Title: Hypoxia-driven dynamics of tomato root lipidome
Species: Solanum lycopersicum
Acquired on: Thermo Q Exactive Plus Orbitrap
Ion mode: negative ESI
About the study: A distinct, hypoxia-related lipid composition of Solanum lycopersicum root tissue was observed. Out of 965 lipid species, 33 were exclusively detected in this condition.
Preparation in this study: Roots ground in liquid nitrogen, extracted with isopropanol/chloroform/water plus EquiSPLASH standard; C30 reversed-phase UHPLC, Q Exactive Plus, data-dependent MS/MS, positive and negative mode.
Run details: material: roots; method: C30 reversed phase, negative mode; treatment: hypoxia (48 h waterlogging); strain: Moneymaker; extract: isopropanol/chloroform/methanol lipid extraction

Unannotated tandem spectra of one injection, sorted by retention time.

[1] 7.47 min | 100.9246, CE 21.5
mz: 99.924,100.925,100.932,100.967
Intensity: 30,25,100,1

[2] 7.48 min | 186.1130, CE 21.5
mz: 82.065,125.096,142.897,143.041,158.892,186.113
Intensity: 3,62,4,3,12,100

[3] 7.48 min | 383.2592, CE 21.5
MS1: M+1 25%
mz: 198.794,243.924,383.260
Intensity: 2,2,100

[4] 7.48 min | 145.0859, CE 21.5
mz: 61.922,83.049,99.924,100.932,101.059,101.932,115.919,116.919,116.927,145.086
Intensity: 1,3,8,77,4,7,100,12,4,1

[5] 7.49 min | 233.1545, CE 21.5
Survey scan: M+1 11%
mz: 83.049,101.923,159.065,188.941,233.154
Intensity: 1,1,1,1,100

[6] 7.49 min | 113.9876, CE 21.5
mz: 59.964,66.886,68.994,69.998,72.985,97.930,113.988
Intensity: 3,2,100,83,3,42,18

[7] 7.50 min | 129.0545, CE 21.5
mz: 64.065,84.937,84.984,85.028,99.925,129.055
Intensity: 21,24,23,29,100,26

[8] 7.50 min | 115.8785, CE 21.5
mz: 69.856,69.861,99.924,115.877
Intensity: 15,11,100,6

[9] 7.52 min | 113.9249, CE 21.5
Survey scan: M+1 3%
mz: 68.994,69.998,97.930,113.925
Intensity: 28,26,11,100

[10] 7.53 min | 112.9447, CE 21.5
mz: 68.994,69.588,69.592
Intensity: 100,1,1

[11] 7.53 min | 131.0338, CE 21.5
mz: 64.990,69.882,69.886,85.064,87.044,98.938,99.924,113.925,118.052,131.034
Intensity: 4,26,12,7,25,7,33,100,3,10

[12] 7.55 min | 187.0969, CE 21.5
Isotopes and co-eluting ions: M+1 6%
mz: 59.012,99.924,113.925,115.919,125.096,142.897,143.898,158.892,159.893,187.097
Intensity: 2,3,3,2,42,7,8,8,14,100

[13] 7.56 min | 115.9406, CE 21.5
mz: 99.924
Intensity: 100

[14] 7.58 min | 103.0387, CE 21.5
mz: 57.033,59.049,99.924,100.925,103.039
Intensity: 100,17,19,55,44

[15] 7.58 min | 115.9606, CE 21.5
mz: 99.924,115.960
Intensity: 100,5

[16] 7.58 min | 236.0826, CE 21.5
mz: 69.012,69.016,91.930,103.919,135.993,174.009,176.025,178.040,190.928,236.085
Intensity: 100,45,10,20,8,18,50,47,8,11

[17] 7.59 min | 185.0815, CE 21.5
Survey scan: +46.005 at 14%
mz: 96.956,97.064,99.924,125.096,140.899,141.091,156.894,185.081
Intensity: 9,11,16,25,66,100,82,63

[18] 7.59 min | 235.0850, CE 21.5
mz: 90.932,94.968,103.919,106.928,128.984,145.016,146.958,178.040,214.010
Intensity: 49,21,42,22,32,100,50,29,24

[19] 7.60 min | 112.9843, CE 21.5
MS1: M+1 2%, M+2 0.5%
mz: 59.049,68.994,112.984
Intensity: 1,100,10

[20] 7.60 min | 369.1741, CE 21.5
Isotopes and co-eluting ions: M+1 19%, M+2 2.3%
mz: 99.925,100.933,115.919,116.927,295.180,325.184,357.174,369.174
Intensity: 1,1,1,6,1,1,1,100

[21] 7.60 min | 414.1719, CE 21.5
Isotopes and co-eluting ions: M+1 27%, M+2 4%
mz: 99.924,100.932,115.919,116.927,144.922,369.125,369.174
Intensity: 65,18,36,3,41,2,100

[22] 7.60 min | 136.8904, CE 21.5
mz: 93.033,103.871,136.891
Intensity: 7,1,100

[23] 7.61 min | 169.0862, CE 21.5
mz: 71.049,82.927,97.064,125.060,125.096,169.086
Intensity: 8,4,7,8,100,31

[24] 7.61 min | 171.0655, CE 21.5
mz: 83.032,109.065,127.075,127.111,171.065
Intensity: 9,15,100,15,55

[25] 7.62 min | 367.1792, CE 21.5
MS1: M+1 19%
mz: 69.898,114.933,198.974,300.018,367.179
Intensity: 2,3,2,2,100

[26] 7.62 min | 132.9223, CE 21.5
mz: 100.932,115.919,116.920,132.922
Intensity: 9,100,4,19

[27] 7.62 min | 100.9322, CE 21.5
mz: 99.924,100.925,100.932,100.966
Intensity: 25,18,100,1

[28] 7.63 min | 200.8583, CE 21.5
mz: 99.924,200.858
Intensity: 8,100

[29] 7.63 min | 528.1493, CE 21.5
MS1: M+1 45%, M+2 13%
mz: 99.924,156.958,158.975,159.894,199.851,200.858,258.901,369.174,453.109,469.099
Intensity: 100,9,12,7,80,92,16,63,7,17

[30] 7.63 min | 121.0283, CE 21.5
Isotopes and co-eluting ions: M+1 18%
mz: 68.934,88.876,94.028,121.028
Intensity: 50,2,3,100

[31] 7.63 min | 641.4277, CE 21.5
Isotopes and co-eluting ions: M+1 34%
mz: 71.021,71.025,158.975,173.081,255.233,403.198,471.330,485.348,499.364,641.427
Intensity: 5,4,3,4,4,8,6,8,7,100

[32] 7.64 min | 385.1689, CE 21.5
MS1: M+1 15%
mz: 115.919,134.995,151.972,304.982,353.179,385.169
Intensity: 17,3,3,4,28,100

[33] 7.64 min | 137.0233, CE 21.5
mz: 93.033,108.020,137.023
Intensity: 78,15,100

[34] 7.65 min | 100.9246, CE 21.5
mz: 70.473,100.925
Intensity: 9,100

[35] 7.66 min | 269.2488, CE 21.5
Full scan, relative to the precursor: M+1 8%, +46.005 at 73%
mz: 164.854,269.249
Intensity: 1,100

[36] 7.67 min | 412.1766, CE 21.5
mz: 63.057,72.906,74.980,97.930,113.925,142.928,367.178
Intensity: 19,19,20,67,39,42,100

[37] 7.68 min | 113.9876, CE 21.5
mz: 56.974,68.994,69.998,97.930,113.988
Intensity: 2,100,79,50,15

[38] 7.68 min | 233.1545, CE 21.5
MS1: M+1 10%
mz: 59.975,78.016,83.049,136.848,233.154
Intensity: 1,1,2,1,100

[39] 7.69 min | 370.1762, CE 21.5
mz: 50.059,99.924,116.927,117.928,183.152,252.196,296.185,370.177
Intensity: 1,45,4,2,1,1,1,100

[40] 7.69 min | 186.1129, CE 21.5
mz: 52.980,58.009,103.080,125.096,142.095,142.897,158.892,169.086,186.113
Intensity: 3,3,3,58,4,6,12,4,100

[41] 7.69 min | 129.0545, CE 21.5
mz: 84.937,85.028,99.924,129.054
Intensity: 34,57,100,32

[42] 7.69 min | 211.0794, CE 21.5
mz: 116.929,167.107,178.857,211.080
Intensity: 30,22,21,100

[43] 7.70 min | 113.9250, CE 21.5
mz: 68.994,69.998,97.930,105.991,113.925
Intensity: 25,23,13,1,100

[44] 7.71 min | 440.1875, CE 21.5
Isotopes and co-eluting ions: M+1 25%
mz: 99.924,100.932,115.919,144.922,153.046,247.953,395.189
Intensity: 53,16,29,41,6,6,100

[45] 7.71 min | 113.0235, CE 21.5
mz: 68.994
Intensity: 100

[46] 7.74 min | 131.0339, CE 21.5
mz: 85.064,87.044,98.938,99.924,111.120,112.010,113.925,124.896,128.842,131.034
Intensity: 9,19,7,27,4,4,100,3,3,8

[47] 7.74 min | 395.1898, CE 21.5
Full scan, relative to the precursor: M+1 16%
mz: 99.924,116.927,128.971,247.300,262.838,395.189
Intensity: 1,6,1,1,1,100

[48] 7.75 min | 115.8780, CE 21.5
mz: 69.562,99.924
Intensity: 30,100

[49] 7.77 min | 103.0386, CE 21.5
mz: 57.033,59.049,99.925,100.924,103.039
Intensity: 100,25,26,83,35

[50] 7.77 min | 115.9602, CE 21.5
mz: 99.924
Intensity: 100

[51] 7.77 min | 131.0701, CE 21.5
mz: 69.033,78.102,84.071,85.064,87.044,98.938,99.924,113.925,115.036,131.070
Intensity: 4,3,3,9,21,5,33,100,3,12

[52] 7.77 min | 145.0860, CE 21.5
mz: 83.049,99.924,100.932,101.059,101.932,115.919,116.919,116.927
Intensity: 3,7,78,2,9,100,10,5

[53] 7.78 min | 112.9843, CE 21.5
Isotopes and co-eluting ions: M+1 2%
mz: 68.994,70.408,112.984
Intensity: 100,2,10

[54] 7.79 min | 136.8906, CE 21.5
mz: 58.973,93.033,134.179,136.891
Intensity: 2,12,2,100

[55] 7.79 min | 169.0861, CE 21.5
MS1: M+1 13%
mz: 71.049,80.918,120.903,125.059,125.096,150.978,169.086
Intensity: 8,5,4,8,100,4,36

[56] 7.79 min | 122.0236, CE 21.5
mz: 60.653,69.558,69.562,72.179,94.028,97.267,120.373,122.023
Intensity: 8,82,43,8,31,17,9,100

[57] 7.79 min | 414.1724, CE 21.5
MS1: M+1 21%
mz: 99.924,100.932,102.058,115.919,144.922,174.147,369.173
Intensity: 47,16,11,41,46,12,100

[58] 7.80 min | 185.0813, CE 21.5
mz: 50.021,54.915,68.963,99.925,123.080,125.096,140.898,141.091,156.893,185.081
Intensity: 3,3,100,6,5,9,19,31,28,21

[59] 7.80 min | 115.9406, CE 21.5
mz: 70.960,99.924
Intensity: 10,100

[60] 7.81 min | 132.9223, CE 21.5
mz: 99.924,100.932,115.919,116.920,132.922
Intensity: 1,10,100,4,19

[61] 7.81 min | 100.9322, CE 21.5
mz: 99.924,100.902,100.925,100.932,100.966
Intensity: 25,1,23,100,1

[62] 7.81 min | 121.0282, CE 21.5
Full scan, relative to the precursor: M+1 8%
mz: 70.992,73.998,94.028,121.028
Intensity: 8,1,3,100

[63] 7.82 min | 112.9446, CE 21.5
mz: 59.049,68.994
Intensity: 1,100

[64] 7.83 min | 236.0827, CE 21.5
mz: 86.090,91.930,103.919,174.009,176.024,178.040,191.897,236.083
Intensity: 10,26,25,39,79,100,10,33

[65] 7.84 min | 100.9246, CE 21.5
mz: 99.924,100.898,100.925,100.932
Intensity: 26,1,27,100

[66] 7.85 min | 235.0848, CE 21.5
mz: 90.932,102.932,103.919,145.016,146.958,173.010,190.201
Intensity: 60,24,25,100,59,27,21

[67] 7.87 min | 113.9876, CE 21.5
mz: 59.049,59.895,68.994,69.998,97.930,113.988
Intensity: 3,3,100,87,47,17

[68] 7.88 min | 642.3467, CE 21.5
mz: 100.932,115.919,158.975,403.196,404.204,472.335,477.412,486.355,500.368,559.554
Intensity: 13,38,100,7,4,4,4,6,9,3

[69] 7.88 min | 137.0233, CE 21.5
mz: 93.033,94.046,108.021,137.023
Intensity: 83,13,18,100

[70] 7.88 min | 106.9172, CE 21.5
mz: 65.997,75.083,89.924,106.917
Intensity: 26,22,35,100

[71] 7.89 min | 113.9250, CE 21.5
mz: 68.994,69.998,97.930,113.925
Intensity: 24,23,13,100

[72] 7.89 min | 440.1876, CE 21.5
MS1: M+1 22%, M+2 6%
mz: 99.924,100.932,103.057,115.919,144.922,395.190
Intensity: 62,17,2,32,43,100

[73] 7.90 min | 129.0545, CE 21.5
mz: 84.937,84.984,85.028,85.114,99.924,125.959,129.054
Intensity: 32,25,51,24,100,24,38

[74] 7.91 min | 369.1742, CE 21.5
mz: 56.046,112.050,116.927,171.197,233.166,238.765,295.181,369.174
Intensity: 2,2,8,2,5,2,9,100

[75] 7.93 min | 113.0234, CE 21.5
mz: 68.994
Intensity: 100

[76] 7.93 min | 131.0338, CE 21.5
mz: 85.065,87.044,98.938,99.924,113.925,131.034
Intensity: 7,22,7,40,100,10

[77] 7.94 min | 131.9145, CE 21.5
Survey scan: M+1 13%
mz: 99.924,100.932,115.919
Intensity: 8,6,100

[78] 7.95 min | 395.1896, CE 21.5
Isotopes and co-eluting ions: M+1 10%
mz: 116.927,171.031,216.261,375.256,395.190
Intensity: 5,2,2,2,100

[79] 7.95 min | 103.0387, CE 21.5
mz: 57.033,59.049,99.924,100.925,103.039
Intensity: 100,28,28,84,37

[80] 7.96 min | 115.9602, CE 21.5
mz: 99.924
Intensity: 100

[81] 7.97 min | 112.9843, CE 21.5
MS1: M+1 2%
mz: 68.994,70.409,112.984
Intensity: 100,2,10

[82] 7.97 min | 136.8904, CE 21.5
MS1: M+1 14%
mz: 85.114,93.033,93.045,136.891
Intensity: 2,11,2,100

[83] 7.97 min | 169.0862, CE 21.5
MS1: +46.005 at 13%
mz: 69.012,69.016,71.049,82.938,125.060,125.096,169.086
Intensity: 33,79,7,4,9,100,39

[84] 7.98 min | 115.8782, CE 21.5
mz: 70.432,99.924
Intensity: 13,100

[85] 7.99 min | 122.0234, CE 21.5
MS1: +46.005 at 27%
mz: 94.028,114.114,122.024
Intensity: 41,8,100

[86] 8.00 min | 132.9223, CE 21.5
mz: 100.932,115.919,116.920,132.922
Intensity: 8,100,5,19

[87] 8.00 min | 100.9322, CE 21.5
mz: 99.924,100.925,100.932,100.967
Intensity: 27,26,100,1

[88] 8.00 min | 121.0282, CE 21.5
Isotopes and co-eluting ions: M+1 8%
mz: 52.993,70.991,94.028,100.924,121.028
Intensity: 1,9,3,2,100

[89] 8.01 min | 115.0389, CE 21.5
mz: 68.994,70.971,97.930,99.924,115.039
Intensity: 7,4,10,100,2

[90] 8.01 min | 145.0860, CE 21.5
mz: 68.945,83.049,99.924,100.932,101.034,101.060,101.932,115.919,116.920,116.927
Intensity: 33,2,8,77,1,2,10,100,9,5

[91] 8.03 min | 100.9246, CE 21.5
mz: 83.929,100.925
Intensity: 2,100

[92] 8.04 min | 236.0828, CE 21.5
mz: 70.093,70.097,91.930,103.919,112.984,174.008,176.024,178.040,190.927,236.083
Intensity: 61,38,17,33,15,23,73,100,14,27

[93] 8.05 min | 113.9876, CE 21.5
mz: 68.994,69.998,74.055,97.930,113.988
Intensity: 100,88,3,56,14

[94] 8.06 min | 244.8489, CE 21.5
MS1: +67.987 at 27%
mz: 99.924,138.891,180.989,200.858
Intensity: 14,4,12,100

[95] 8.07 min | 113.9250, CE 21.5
mz: 51.012,68.994,69.998,97.930,113.925
Intensity: 1,21,18,11,100

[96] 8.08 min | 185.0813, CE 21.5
mz: 99.007,99.924,115.945,123.080,125.096,140.899,141.091,156.894,167.071,185.081
Intensity: 12,22,9,12,26,64,100,71,10,65

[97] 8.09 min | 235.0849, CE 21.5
mz: 63.005,90.932,102.932,103.919,128.984,145.016,146.959,172.041,173.011,199.852
Intensity: 22,62,27,65,39,100,60,23,28,29

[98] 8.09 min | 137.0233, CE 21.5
mz: 84.945,93.033,108.020,137.023
Intensity: 14,76,18,100

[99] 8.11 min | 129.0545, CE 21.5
mz: 85.028,88.039,99.924,101.023,129.054
Intensity: 44,15,100,15,34

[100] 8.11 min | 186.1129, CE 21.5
mz: 99.924,115.920,125.096,142.897,158.892,186.113
Intensity: 4,4,54,11,18,100

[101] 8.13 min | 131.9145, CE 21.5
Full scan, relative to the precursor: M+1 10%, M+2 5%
mz: 99.924,100.932,115.919
Intensity: 7,8,100

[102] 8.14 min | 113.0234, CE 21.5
mz: 68.994,69.860
Intensity: 100,2

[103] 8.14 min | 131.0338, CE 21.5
mz: 82.993,85.064,87.044,98.937,99.924,113.925,125.872,131.034
Intensity: 3,11,18,6,31,100,3,8

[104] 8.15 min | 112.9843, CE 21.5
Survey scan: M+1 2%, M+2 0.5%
mz: 68.994,112.984
Intensity: 100,11

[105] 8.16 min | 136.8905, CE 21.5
mz: 53.009,93.033,120.863,136.891
Intensity: 2,10,2,100

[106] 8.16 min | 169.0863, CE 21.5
mz: 58.941,69.884,71.049,125.059,125.096,137.904,169.086
Intensity: 4,45,6,7,100,3,35

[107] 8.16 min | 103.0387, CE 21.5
mz: 57.033,59.049,99.924,100.925,103.039
Intensity: 100,23,24,74,46

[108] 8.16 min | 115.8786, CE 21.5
mz: 69.062,69.066,99.924
Intensity: 23,30,100

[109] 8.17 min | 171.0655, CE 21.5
mz: 67.942,70.901,115.919,127.075,127.112,171.065
Intensity: 9,9,12,100,26,32

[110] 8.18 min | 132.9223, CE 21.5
mz: 100.932,115.919,116.920,132.922
Intensity: 10,100,4,22

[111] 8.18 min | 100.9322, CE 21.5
mz: 99.924,100.899,100.925,100.932
Intensity: 25,1,24,100

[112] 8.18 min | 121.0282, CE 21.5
mz: 70.990,70.994,94.029,104.139,121.028
Intensity: 8,3,2,2,100

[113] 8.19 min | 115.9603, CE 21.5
mz: 71.059,99.924
Intensity: 10,100

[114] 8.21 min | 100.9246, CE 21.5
mz: 99.924,100.899,100.925,100.932
Intensity: 29,1,27,100

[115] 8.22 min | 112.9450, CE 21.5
mz: 68.994,70.433
Intensity: 100,1

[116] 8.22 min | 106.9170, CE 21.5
mz: 65.997,69.086,69.090,89.924,106.917
Intensity: 11,100,76,8,39

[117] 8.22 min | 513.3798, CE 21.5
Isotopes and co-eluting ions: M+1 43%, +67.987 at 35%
mz: 111.080,125.096,187.097,229.108,243.122,247.119,261.135,269.248,283.265,513.383
Intensity: 29,35,19,24,23,28,51,36,23,100

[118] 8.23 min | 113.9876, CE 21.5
mz: 59.049,68.994,69.998,97.930,113.988
Intensity: 3,100,82,46,19
